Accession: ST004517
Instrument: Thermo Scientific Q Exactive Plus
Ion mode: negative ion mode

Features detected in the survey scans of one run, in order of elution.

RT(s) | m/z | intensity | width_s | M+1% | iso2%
459 | 453.1782 | 2.8e5 | 4 | 22 | -
459 | 567.1736 | 1.1e5 | 3 | 31 | -
460 | 447.2074 | 2.0e5 | 3 | 21 | -
460 | 389.1528 | 1.7e5 | 5 | 39 | -
460 | 500.2202 | 1.1e5 | 3 | 18 | -
460 | 392.0824 | 9.2e4 | 6 | 18 | -
461 | 444.2253 | 1.3e5 | 3 | 24 | -
461 | 281.0248 | 1.3e5 | 4 | 12 | -
461 | 427.2351 | 4.2e5 | 3 | 24 | 4
462 | 297.0990 | 3.8e5 | 3 | 16 | -
462 | 636.3748 | 1.7e5 | 4 | 36 | 10
464 | 691.3780 | 6.6e5 | 3 | 31 | 9
464 | 324.1214 | 2.9e5 | 3 | 13 | -
464 | 513.3089 | 9.2e4 | 3 | 30 | -
465 | 335.1626 | 4.7e5 | 4 | 16 | 2
465 | 347.1150 | 2.0e5 | 3 | 19 | -
465 | 740.4955 | 9.5e4 | 3 | 41 | -
465 | 385.0944 | 1.3e5 | 4 | 21 | -
465 | 245.1405 | 9.9e4 | 3 | 12 | -
466 | 173.0827 | 1.5e5 | 4 | 8 | -
467 | 784.4443 | 1.9e5 | 3 | 35 | 11
468 | 217.0185 | 1.9e5 | 4 | - | -
469 | 319.1313 | 1.8e5 | 6 | 17 | -
469 | 781.4331 | 3.3e5 | 6 | 37 | 10
470 | 146.9666 | 5.2e5 | 4 | - | -
470 | 144.0461 | 3.1e5 | 2 | 5 | -
470 | 485.1724 | 1.2e5 | 3 | 22 | -
470 | 120.0130 | 9.1e4 | 3 | - | -
472 | 343.1412 | 2.8e5 | 5 | 17 | 2
472 | 333.0995 | 9.5e4 | 3 | 22 | -
472 | 503.2817 | 4.9e5 | 3 | 28 | -
472 | 239.1299 | 2.0e5 | 4 | 14 | -
472 | 459.1527 | 9.4e4 | 4 | 23 | -
474 | 146.9665 | 5.1e5 | 10 | - | -
474 | 198.1144 | 2.6e5 | 4 | 11 | -
474 | 445.1920 | 1.4e5 | 3 | 26 | -
475 | 89.0248 | 1.1e6 | 7 | - | -
475 | 144.0460 | 1.1e6 | 5 | - | -
475 | 289.1669 | 2.8e5 | 3 | 14 | -
475 | 209.0465 | 1.6e5 | 3 | 10 | -
475 | 218.0832 | 1.4e5 | 7 | 13 | -
475 | 262.0732 | 9.1e4 | 8 | 17 | -
475 | 735.4049 | 5.6e5 | 3 | 36 | 9
476 | 294.1360 | 5.9e5 | 4 | 16 | 2
476 | 447.2076 | 4.0e5 | 3 | 25 | 5
476 | 231.1248 | 1.7e5 | 3 | 11 | -
476 | 357.1317 | 9.4e4 | 4 | 22 | -
476 | 567.3171 | 2.9e5 | 3 | 30 | -
476 | 487.1994 | 2.3e5 | 3 | 29 | 6
476 | 550.1955 | 1.0e5 | 4 | 29 | -
477 | 241.1093 | 5.8e5 | 3 | 13 | -
477 | 305.1520 | 1.4e5 | 4 | 15 | -
477 | 514.3266 | 2.2e5 | 3 | 25 | -
477 | 828.4719 | 1.7e5 | 3 | 37 | 12
477 | 120.0129 | 9.6e4 | 4 | - | -
477 | 245.1405 | 8.6e4 | 3 | - | -
478 | 414.1244 | 2.0e5 | 3 | 18 | -
478 | 245.5658 | 1.3e5 | 12 | 26 | -
478 | 216.0709 | 1.1e5 | 3 | 12 | -
479 | 350.1471 | 1.2e5 | 4 | 13 | -
479 | 825.4611 | 3.1e5 | 6 | 37 | 12
480 | 439.0724 | 1.4e5 | 3 | 23 | -
482 | 485.1686 | 4.4e5 | 3 | 25 | 6
482 | 269.1045 | 1.3e5 | 3 | 13 | -
482 | 175.0443 | 3.2e5 | 4 | 8 | 6
482 | 194.0832 | 2.9e5 | 3 | 12 | -
482 | 437.0931 | 1.3e5 | 3 | 23 | -
483 | 237.0632 | 8.1e5 | 3 | 8 | 6
483 | 300.0591 | 1.3e5 | 3 | 11 | -
483 | 309.1107 | 1.2e5 | 4 | 18 | -
483 | 94.0300 | 9.6e4 | 5 | - | -
483 | 260.0553 | 9.2e4 | 4 | - | -
483 | 229.1456 | 1.8e5 | 4 | 13 | -
483 | 447.2080 | 1.5e5 | 3 | - | -
484 | 341.1257 | 4.0e5 | 3 | 17 | -
484 | 157.0877 | 2.4e5 | 6 | - | -
484 | 415.1377 | 1.3e5 | 4 | 18 | -
484 | 401.0896 | 9.3e4 | 3 | 22 | -
484 | 167.0721 | 4.2e5 | 4 | 9 | -
484 | 423.0774 | 1.8e5 | 4 | 22 | -
485 | 265.1206 | 8.3e5 | 3 | 14 | 2
485 | 779.4540 | 4.8e5 | 3 | 35 | 12
485 | 449.1473 | 1.2e5 | 3 | 25 | -
485 | 387.1313 | 9.4e4 | 3 | 20 | -
486 | 157.0876 | 7.6e5 | 2 | 11 | -
486 | 257.1672 | 4.2e5 | 3 | 16 | -
486 | 438.2085 | 2.6e5 | 3 | 20 | -
486 | 392.2030 | 2.3e5 | 3 | 22 | -
486 | 301.1571 | 1.3e5 | 3 | 20 | -
486 | 455.1988 | 9.5e4 | 4 | 28 | -
486 | 872.5250 | 1.5e5 | 3 | 43 | 13
487 | 445.1921 | 3.5e5 | 3 | 25 | -
487 | 145.0877 | 2.6e5 | 4 | 7 | -
487 | 599.2920 | 1.2e5 | 3 | - | -
488 | 309.0452 | 5.5e5 | 3 | 15 | 4
488 | 359.1265 | 1.9e5 | 3 | 21 | -
489 | 869.5141 | 2.7e5 | 6 | 41 | 13
489 | 89.0248 | 1.1e6 | 4 | - | -
489 | 319.1313 | 2.6e5 | 4 | 16 | -
490 | 389.0929 | 5.8e5 | 4 | 17 | 3
